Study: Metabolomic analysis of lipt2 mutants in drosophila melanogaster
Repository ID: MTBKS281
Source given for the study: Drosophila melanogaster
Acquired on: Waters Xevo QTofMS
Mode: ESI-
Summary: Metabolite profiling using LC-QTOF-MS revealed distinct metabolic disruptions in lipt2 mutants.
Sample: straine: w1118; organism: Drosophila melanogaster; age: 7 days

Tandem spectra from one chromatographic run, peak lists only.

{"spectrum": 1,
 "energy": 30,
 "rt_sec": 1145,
 "data": {"92.9309": 100, "94.9253": 65, "108.9038": 89, "110.9036": 92, "116.9270": 42, "141.8666": 22, "160.8455": 31, "162.8386": 39, "168.8435": 39, "170.8359": 42}}

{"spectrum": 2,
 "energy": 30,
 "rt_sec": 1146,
 "data": {"92.9299": 62, "94.9264": 39, "108.9026": 100, "110.8996": 53, "116.9363": 30, "141.0109": 19, "144.8747": 22, "160.8434": 27, "162.8473": 36, "164.8402": 19}}

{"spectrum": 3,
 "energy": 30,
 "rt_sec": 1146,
 "data": {"59.0152": 38, "92.9305": 100, "94.9274": 68, "108.9029": 88, "110.9007": 66, "116.9297": 32, "160.8449": 38, "162.8426": 38, "170.8335": 32, "172.8337": 35}}

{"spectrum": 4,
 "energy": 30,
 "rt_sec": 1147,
 "data": {"92.9318": 84, "94.9253": 33, "108.9028": 100, "110.9039": 71, "116.9261": 47, "116.9721": 23, "160.8445": 26, "168.8411": 26, "170.8356": 41, "172.8259": 30}}

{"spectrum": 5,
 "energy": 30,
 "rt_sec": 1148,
 "data": {"92.9292": 95, "94.9280": 63, "108.9040": 100, "110.9026": 66, "112.8953": 20, "116.9278": 31, "160.8443": 24, "162.8438": 41, "168.8412": 32, "170.8398": 29}}

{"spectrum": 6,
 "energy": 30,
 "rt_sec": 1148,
 "data": {"92.9292": 80, "94.9280": 52, "108.9041": 77, "110.8984": 100, "116.9276": 35, "146.8647": 22, "162.8400": 27, "168.8402": 45, "170.8358": 25, "172.8259": 30}}

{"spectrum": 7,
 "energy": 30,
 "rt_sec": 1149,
 "data": {"92.9282": 83, "94.9234": 38, "108.9029": 100, "110.9002": 71, "116.9323": 49, "146.8692": 30, "162.8461": 38, "164.8307": 23, "168.8398": 43, "172.8345": 23}}

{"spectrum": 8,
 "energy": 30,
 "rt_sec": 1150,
 "data": {"92.9301": 100, "94.9255": 46, "108.9043": 64, "110.9002": 48, "116.9287": 23, "160.8422": 25, "162.8405": 40, "170.8329": 42, "172.8367": 29, "316.7274": 25}}

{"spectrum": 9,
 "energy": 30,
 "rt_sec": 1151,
 "data": {"92.9302": 79, "94.9272": 43, "99.9241": 24, "108.9025": 100, "110.8994": 51, "116.9274": 30, "116.9728": 19, "160.8398": 30, "168.8379": 32, "172.8283": 19}}

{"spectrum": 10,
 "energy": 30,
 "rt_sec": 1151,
 "data": {"92.9306": 88, "94.9252": 70, "99.9240": 20, "108.9029": 100, "110.9031": 65, "116.9303": 39, "116.9735": 21, "162.8395": 22, "168.8440": 23, "170.8296": 36}}

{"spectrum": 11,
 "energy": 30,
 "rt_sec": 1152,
 "data": {"92.9298": 76, "94.9252": 78, "108.9019": 100, "110.8979": 84, "116.9302": 57, "144.8686": 24, "146.8702": 27, "168.8413": 35, "170.8306": 25, "258.7691": 26}}

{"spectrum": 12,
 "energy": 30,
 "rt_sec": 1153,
 "data": {"92.9257": 83, "94.9275": 61, "108.9004": 100, "110.9022": 76, "116.9251": 47, "146.8653": 29, "168.8485": 26, "170.8325": 62, "172.8336": 37, "184.8318": 26}}

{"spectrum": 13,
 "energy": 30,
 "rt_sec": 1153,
 "data": {"92.9303": 100, "94.9269": 81, "108.9028": 91, "110.9008": 75, "116.9245": 47, "116.9698": 28, "162.8389": 26, "168.8501": 44, "170.8320": 39, "172.8289": 31}}

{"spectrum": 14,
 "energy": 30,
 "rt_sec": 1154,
 "data": {"59.0139": 30, "92.9296": 100, "94.9237": 24, "108.9027": 83, "110.8994": 52, "116.9303": 26, "162.8379": 34, "168.8436": 23, "170.8334": 32, "258.7627": 23}}

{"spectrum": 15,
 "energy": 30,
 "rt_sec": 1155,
 "data": {"92.9295": 100, "94.9257": 38, "108.9042": 100, "110.9022": 70, "116.9311": 38, "144.8781": 24, "160.8436": 43, "168.8532": 43, "170.8370": 43, "258.7729": 24}}

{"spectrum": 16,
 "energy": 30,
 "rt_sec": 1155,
 "data": {"92.9282": 88, "94.9285": 68, "108.9040": 100, "110.9016": 84, "116.9277": 35, "144.8708": 35, "160.8450": 27, "162.8398": 27, "170.8367": 44, "172.8309": 29}}

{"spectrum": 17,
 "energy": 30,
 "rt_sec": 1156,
 "data": {"92.9294": 56, "94.9267": 68, "99.9241": 32, "108.9027": 100, "110.8990": 85, "116.9305": 56, "160.8400": 45, "162.8429": 32, "170.8373": 44, "172.8360": 24}}

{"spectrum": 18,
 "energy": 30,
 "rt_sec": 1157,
 "data": {"92.9282": 90, "94.9254": 42, "108.9040": 100, "110.9019": 74, "116.9322": 31, "162.8375": 28, "164.8331": 26, "168.8406": 29, "170.8399": 36, "172.8332": 26}}

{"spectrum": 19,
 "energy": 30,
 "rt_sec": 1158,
 "data": {"92.9299": 100, "94.9270": 62, "108.9046": 100, "110.8993": 79, "116.9314": 41, "162.8419": 24, "164.8396": 19, "168.8382": 19, "170.8347": 31, "258.7695": 21}}

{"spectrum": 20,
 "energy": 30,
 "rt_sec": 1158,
 "data": {"59.0194": 22, "92.9286": 68, "94.9261": 61, "108.9054": 100, "110.9001": 69, "116.9229": 27, "116.9690": 22, "160.8458": 24, "162.8373": 22, "168.8436": 34}}

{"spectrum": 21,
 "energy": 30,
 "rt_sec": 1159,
 "data": {"92.9273": 79, "94.9268": 55, "108.8999": 100, "110.8956": 57, "116.9233": 50, "144.8712": 26, "160.8481": 30, "168.8409": 37, "170.8307": 50, "172.8289": 24}}

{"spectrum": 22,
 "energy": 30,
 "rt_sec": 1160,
 "data": {"92.9296": 100, "94.9274": 79, "108.9035": 88, "110.8989": 64, "112.8965": 27, "116.9288": 53, "144.8688": 30, "160.8505": 27, "170.8335": 33, "242.7871": 27}}

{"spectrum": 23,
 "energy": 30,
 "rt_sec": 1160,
 "data": {"92.9315": 100, "94.9257": 53, "108.9023": 94, "110.9000": 98, "116.9295": 41, "141.0154": 27, "162.8449": 35, "168.8429": 30, "170.8327": 41, "316.7368": 30}}

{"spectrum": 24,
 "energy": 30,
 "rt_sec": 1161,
 "data": {"92.9263": 86, "94.9299": 67, "99.9274": 25, "108.9019": 100, "110.9028": 78, "112.8962": 32, "116.9308": 44, "146.8662": 50, "168.8436": 35, "170.8336": 39}}

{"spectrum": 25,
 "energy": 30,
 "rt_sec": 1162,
 "data": {"92.9283": 82, "94.9264": 53, "108.9029": 100, "110.8983": 62, "116.9328": 27, "146.8679": 22, "162.8407": 25, "170.8353": 38, "242.7946": 20, "258.7668": 22}}

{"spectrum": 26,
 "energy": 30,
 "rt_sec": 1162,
 "data": {"92.9298": 47, "94.9258": 40, "108.8991": 100, "110.9020": 66, "116.9255": 30, "144.8750": 27, "162.8343": 23, "168.8470": 23, "170.8371": 26, "172.8310": 30}}

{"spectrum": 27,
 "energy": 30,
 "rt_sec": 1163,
 "data": {"92.9292": 70, "94.9263": 58, "108.9043": 100, "110.9004": 83, "112.8946": 28, "116.9309": 65, "144.8695": 24, "162.8381": 28, "168.8397": 43, "170.8331": 42}}

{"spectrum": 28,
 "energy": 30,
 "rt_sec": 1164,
 "data": {"92.9297": 100, "94.9243": 31, "99.9224": 28, "108.9032": 92, "110.8992": 92, "112.9022": 25, "116.9257": 28, "160.8420": 26, "170.8357": 33, "172.8360": 25}}

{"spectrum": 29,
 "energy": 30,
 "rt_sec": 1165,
 "data": {"92.9306": 81, "94.9248": 59, "108.9021": 100, "110.9012": 79, "116.9306": 35, "116.9739": 22, "144.8735": 31, "160.8466": 31, "170.8330": 26, "258.7710": 33}}

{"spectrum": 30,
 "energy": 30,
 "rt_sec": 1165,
 "data": {"92.9288": 69, "94.9276": 38, "108.9025": 100, "110.8995": 41, "116.9309": 34, "160.8476": 27, "161.8431": 14, "162.8412": 18, "168.8321": 18, "170.8332": 23}}

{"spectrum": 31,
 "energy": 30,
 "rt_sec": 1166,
 "data": {"92.9305": 100, "94.9269": 78, "108.9020": 85, "110.8968": 61, "116.9279": 45, "144.8739": 30, "160.8466": 32, "162.8456": 35, "170.8423": 25, "217.0022": 29}}

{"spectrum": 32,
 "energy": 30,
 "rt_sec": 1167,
 "data": {"59.0173": 25, "92.9276": 90, "94.9236": 60, "108.9046": 100, "110.8997": 76, "112.8973": 27, "162.8524": 27, "168.8414": 27, "172.8355": 27, "316.7284": 27}}

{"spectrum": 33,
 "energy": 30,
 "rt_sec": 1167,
 "data": {"92.9290": 100, "94.9227": 41, "96.9256": 23, "108.9046": 85, "110.9003": 68, "116.9272": 34, "116.9715": 30, "168.8453": 36, "170.8365": 25, "316.7334": 25}}

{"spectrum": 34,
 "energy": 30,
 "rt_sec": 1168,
 "data": {"59.0151": 46, "92.9319": 74, "94.9254": 76, "99.9271": 21, "108.9030": 100, "110.9039": 68, "116.9312": 29, "132.9513": 21, "168.8509": 26, "170.8337": 29}}

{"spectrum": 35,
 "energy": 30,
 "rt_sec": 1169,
 "data": {"59.0142": 31, "92.9329": 71, "94.9248": 72, "108.9033": 100, "110.8971": 72, "116.9293": 31, "116.9681": 24, "168.8501": 31, "172.8254": 43, "192.9610": 28}}

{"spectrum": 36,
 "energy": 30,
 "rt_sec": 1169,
 "data": {"92.9269": 100, "94.9269": 47, "99.9276": 21, "108.9029": 83, "110.9011": 89, "116.9282": 32, "160.8514": 24, "168.8393": 41, "170.8372": 29, "172.8277": 24}}

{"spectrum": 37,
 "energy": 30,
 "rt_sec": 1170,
 "data": {"92.9265": 78, "94.9277": 54, "108.9038": 100, "110.9013": 66, "116.9286": 46, "116.9764": 27, "144.8698": 20, "162.8374": 27, "170.8342": 32, "192.9587": 22}}

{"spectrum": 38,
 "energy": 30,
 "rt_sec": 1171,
 "data": {"59.0154": 57, "92.9274": 96, "94.9279": 100, "108.9040": 89, "110.8993": 82, "116.9275": 29, "127.0036": 29, "146.8680": 29, "170.8430": 53, "172.8282": 32}}

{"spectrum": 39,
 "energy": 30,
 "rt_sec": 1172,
 "data": {"59.0168": 20, "92.9291": 75, "94.9239": 72, "108.9024": 100, "110.8975": 78, "112.8989": 22, "116.9286": 47, "144.8757": 25, "170.8367": 27, "217.0037": 31}}

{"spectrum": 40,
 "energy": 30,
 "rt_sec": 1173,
 "data": {"92.9283": 100, "94.9224": 51, "108.9036": 95, "110.9007": 52, "116.9352": 48, "162.8421": 46, "168.8434": 46, "172.8262": 42, "192.9560": 38, "217.0036": 35}}

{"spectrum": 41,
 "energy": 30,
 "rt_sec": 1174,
 "data": {"59.0134": 28, "92.9298": 80, "94.9266": 63, "108.9029": 100, "110.8991": 50, "116.9291": 31, "141.0181": 36, "160.8424": 31, "192.9608": 28, "258.7635": 28}}

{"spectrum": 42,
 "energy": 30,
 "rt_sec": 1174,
 "data": {"59.0157": 30, "92.9299": 84, "94.9253": 41, "108.9033": 100, "110.8988": 46, "116.9700": 43, "132.9547": 23, "141.0121": 27, "160.8421": 27, "172.8317": 27}}

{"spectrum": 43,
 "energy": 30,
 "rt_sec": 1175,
 "data": {"59.0152": 33, "92.9289": 97, "94.9251": 71, "108.9039": 100, "110.8982": 75, "116.9757": 50, "141.0248": 50, "162.8377": 38, "170.8322": 42, "192.9680": 38}}

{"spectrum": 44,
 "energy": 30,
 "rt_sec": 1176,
 "data": {"59.0170": 25, "92.9294": 100, "94.9253": 60, "108.9058": 74, "110.9020": 60, "116.9706": 54, "132.9481": 25, "141.0185": 37, "168.9162": 26, "170.8425": 28}}

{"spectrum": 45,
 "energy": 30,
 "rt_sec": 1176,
 "data": {"59.0146": 31, "92.9304": 78, "94.9280": 68, "108.9016": 100, "110.8992": 78, "116.9317": 35, "116.9765": 32, "141.0170": 22, "170.8342": 19, "217.0046": 22}}

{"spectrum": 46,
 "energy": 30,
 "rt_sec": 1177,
 "data": {"59.0171": 32, "92.9289": 76, "94.9258": 59, "108.9020": 100, "110.9001": 47, "116.9294": 24, "116.9707": 19, "132.9456": 22, "141.0164": 30, "170.8373": 29}}

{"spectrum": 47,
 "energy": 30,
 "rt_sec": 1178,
 "data": {"59.0142": 48, "92.9278": 100, "94.9233": 59, "108.8992": 85, "110.9002": 96, "116.9253": 30, "116.9733": 60, "141.0211": 33, "156.9849": 41, "217.0008": 41}}

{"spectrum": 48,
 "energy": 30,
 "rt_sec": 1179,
 "data": {"59.0156": 49, "92.9289": 100, "94.9267": 59, "108.9039": 72, "110.9010": 62, "116.9696": 44, "132.9534": 28, "141.0167": 38, "156.9910": 33, "217.0021": 38}}

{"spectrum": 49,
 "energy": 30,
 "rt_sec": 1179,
 "data": {"59.0159": 67, "92.9306": 100, "94.9243": 96, "108.9035": 80, "110.8996": 63, "116.9313": 63, "116.9741": 60, "141.0174": 72, "156.9917": 54, "192.9627": 49}}

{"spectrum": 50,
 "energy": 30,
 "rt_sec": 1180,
 "data": {"59.0157": 39, "92.9300": 100, "94.9265": 59, "102.9560": 27, "108.9041": 65, "110.9009": 61, "116.9740": 51, "132.9477": 24, "141.0162": 41, "168.8442": 20}}

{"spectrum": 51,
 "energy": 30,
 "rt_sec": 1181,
 "data": {"59.0164": 72, "92.9290": 96, "94.9276": 60, "108.9031": 100, "110.9043": 57, "116.9726": 75, "132.9472": 64, "141.0180": 64, "170.8327": 40, "217.0056": 43}}

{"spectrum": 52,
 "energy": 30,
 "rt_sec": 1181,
 "data": {"59.0186": 40, "92.9290": 100, "94.9279": 48, "108.9001": 71, "110.9022": 74, "126.9984": 23, "132.9451": 34, "141.0175": 42, "192.9556": 32, "217.0075": 32}}

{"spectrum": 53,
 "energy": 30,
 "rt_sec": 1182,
 "data": {"59.0162": 68, "92.9291": 100, "94.9218": 73, "108.9034": 99, "110.8997": 77, "116.9277": 42, "116.9739": 72, "126.9999": 50, "141.0204": 64, "216.9969": 55}}

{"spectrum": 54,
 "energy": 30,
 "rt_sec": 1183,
 "data": {"59.0156": 44, "92.9264": 100, "94.9305": 83, "108.9041": 87, "110.8983": 67, "116.9288": 50, "116.9759": 50, "127.0005": 54, "141.0164": 67, "192.9558": 72}}

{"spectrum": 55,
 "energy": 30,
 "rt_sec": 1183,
 "data": {"59.0172": 69, "92.9312": 81, "94.9281": 52, "108.9017": 100, "110.8980": 49, "116.9315": 38, "116.9748": 64, "141.0194": 62, "192.9563": 38, "217.0041": 52}}

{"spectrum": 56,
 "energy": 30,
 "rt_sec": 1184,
 "data": {"59.0155": 41, "92.9311": 100, "94.9264": 73, "108.9035": 88, "110.9028": 37, "112.9038": 30, "116.9731": 41, "141.0170": 48, "156.9891": 41, "217.0069": 56}}

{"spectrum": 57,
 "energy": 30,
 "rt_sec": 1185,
 "data": {"59.0130": 53, "92.9289": 100, "94.9252": 58, "108.9043": 74, "110.8935": 42, "116.9709": 35, "127.0017": 23, "132.9440": 32, "141.0172": 46, "216.9994": 42}}

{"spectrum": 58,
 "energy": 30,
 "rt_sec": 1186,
 "data": {"59.0186": 83, "92.9290": 100, "94.9274": 79, "108.9020": 100, "110.8992": 71, "116.9717": 78, "127.0017": 50, "132.9471": 58, "141.0192": 79, "216.9997": 62}}

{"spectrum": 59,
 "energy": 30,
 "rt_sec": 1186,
 "data": {"59.0145": 43, "92.9302": 92, "94.9280": 72, "108.9031": 100, "116.9722": 72, "127.0044": 60, "141.0161": 96, "156.9934": 42, "192.9599": 52, "217.0007": 48}}

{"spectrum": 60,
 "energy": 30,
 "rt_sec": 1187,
 "data": {"59.0145": 30, "92.9268": 74, "94.9332": 30, "108.9035": 100, "110.8982": 60, "116.9733": 47, "127.0066": 24, "141.0105": 37, "142.9795": 33, "217.0110": 23}}

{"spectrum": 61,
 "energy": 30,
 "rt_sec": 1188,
 "data": {"59.0151": 69, "92.9297": 69, "94.9276": 46, "102.9581": 42, "108.8979": 85, "116.9707": 38, "141.0139": 100, "156.9903": 54, "192.9577": 58, "217.0016": 46}}

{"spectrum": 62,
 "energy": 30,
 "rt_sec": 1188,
 "data": {"59.0147": 57, "92.9302": 52, "94.9270": 60, "108.9013": 100, "110.9057": 50, "116.9728": 45, "132.9445": 48, "141.0195": 87, "156.9881": 50, "217.0078": 55}}

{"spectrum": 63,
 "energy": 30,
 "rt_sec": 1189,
 "data": {"59.0139": 45, "92.9302": 100, "94.9247": 52, "108.9037": 76, "110.9016": 69, "116.9729": 59, "132.9421": 41, "141.0177": 69, "192.9569": 41, "216.9971": 49}}

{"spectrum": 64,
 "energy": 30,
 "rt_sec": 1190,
 "data": {"59.0169": 70, "92.9310": 75, "94.9251": 75, "108.9033": 85, "110.9016": 52, "116.9691": 50, "127.0001": 65, "141.0174": 100, "156.9921": 75, "217.0025": 75}}

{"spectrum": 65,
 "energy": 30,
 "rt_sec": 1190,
 "data": {"59.0154": 82, "92.9309": 83, "94.9275": 52, "108.9038": 100, "110.9025": 52, "116.9743": 49, "132.9474": 37, "141.0141": 45, "156.9888": 32, "217.0026": 67}}

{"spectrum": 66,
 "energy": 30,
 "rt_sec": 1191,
 "data": {"59.0179": 59, "92.9245": 81, "94.9266": 76, "108.9007": 78, "110.9003": 65, "116.9732": 71, "126.9993": 65, "141.0156": 82, "156.9874": 100, "217.0011": 53}}

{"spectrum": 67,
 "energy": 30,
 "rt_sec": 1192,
 "data": {"59.0169": 37, "92.9313": 66, "94.9271": 70, "102.9558": 52, "108.9028": 74, "110.9003": 59, "116.9274": 36, "141.0180": 100, "156.9923": 42, "217.0037": 89}}

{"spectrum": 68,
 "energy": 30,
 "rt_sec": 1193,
 "data": {"59.0157": 61, "92.9286": 78, "94.9276": 61, "108.9022": 100, "110.9029": 71, "116.9696": 65, "118.9659": 39, "132.9479": 52, "141.0177": 87, "217.0062": 64}}

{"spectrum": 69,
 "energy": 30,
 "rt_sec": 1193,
 "data": {"59.0165": 59, "92.9287": 52, "108.9027": 59, "110.8991": 41, "116.9700": 49, "127.0055": 34, "132.9477": 45, "141.0188": 100, "156.9894": 48, "217.0051": 39}}

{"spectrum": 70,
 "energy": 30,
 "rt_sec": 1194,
 "data": {"59.0141": 54, "92.9298": 81, "94.9222": 69, "108.9043": 58, "110.8967": 92, "116.9744": 89, "141.0162": 100, "156.9865": 33, "192.9545": 42, "217.0033": 58}}

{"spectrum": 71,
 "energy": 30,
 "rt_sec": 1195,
 "data": {"59.0140": 59, "92.9294": 85, "94.9282": 52, "108.9037": 67, "110.9039": 50, "116.9736": 74, "127.0016": 59, "141.0180": 100, "156.9916": 56, "217.0037": 74}}

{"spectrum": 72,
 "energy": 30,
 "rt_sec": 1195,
 "data": {"59.0159": 62, "92.9286": 59, "108.9063": 52, "110.8961": 37, "116.9709": 44, "127.0058": 38, "132.9439": 38, "141.0161": 100, "156.9834": 41, "217.0008": 63}}

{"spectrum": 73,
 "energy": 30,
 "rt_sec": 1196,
 "data": {"59.0151": 58, "92.9290": 88, "94.9241": 85, "108.9039": 62, "110.8998": 62, "116.9709": 100, "126.9926": 35, "132.9522": 38, "141.0171": 73, "156.9889": 46}}

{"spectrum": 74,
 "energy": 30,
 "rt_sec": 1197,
 "data": {"59.0155": 62, "92.9361": 84, "108.9056": 100, "110.8992": 48, "116.9722": 76, "127.0050": 71, "132.9486": 47, "141.0169": 100, "156.9943": 56, "217.0067": 79}}

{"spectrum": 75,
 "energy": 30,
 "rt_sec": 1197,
 "data": {"59.0147": 100, "92.9266": 97, "94.9246": 58, "108.9020": 57, "110.8989": 61, "116.9737": 89, "127.0005": 54, "132.9466": 45, "141.0167": 75, "217.0023": 46}}

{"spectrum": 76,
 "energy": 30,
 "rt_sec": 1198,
 "data": {"59.0161": 52, "92.9259": 64, "94.9259": 48, "108.8996": 61, "116.9692": 45, "118.9725": 34, "132.9463": 36, "141.0197": 100, "156.9910": 48, "217.0012": 36}}

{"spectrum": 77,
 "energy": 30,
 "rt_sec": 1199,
 "data": {"59.0136": 37, "92.9311": 31, "94.9284": 26, "108.9089": 37, "110.9015": 39, "116.9749": 39, "141.0193": 100, "142.9819": 29, "156.9906": 29, "217.0025": 37}}

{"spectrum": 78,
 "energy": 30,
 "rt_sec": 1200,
 "data": {"59.0136": 60, "92.9286": 67, "102.9580": 48, "108.9035": 87, "110.9003": 58, "116.9734": 96, "132.9502": 58, "141.0180": 92, "156.9913": 72, "217.0058": 100}}
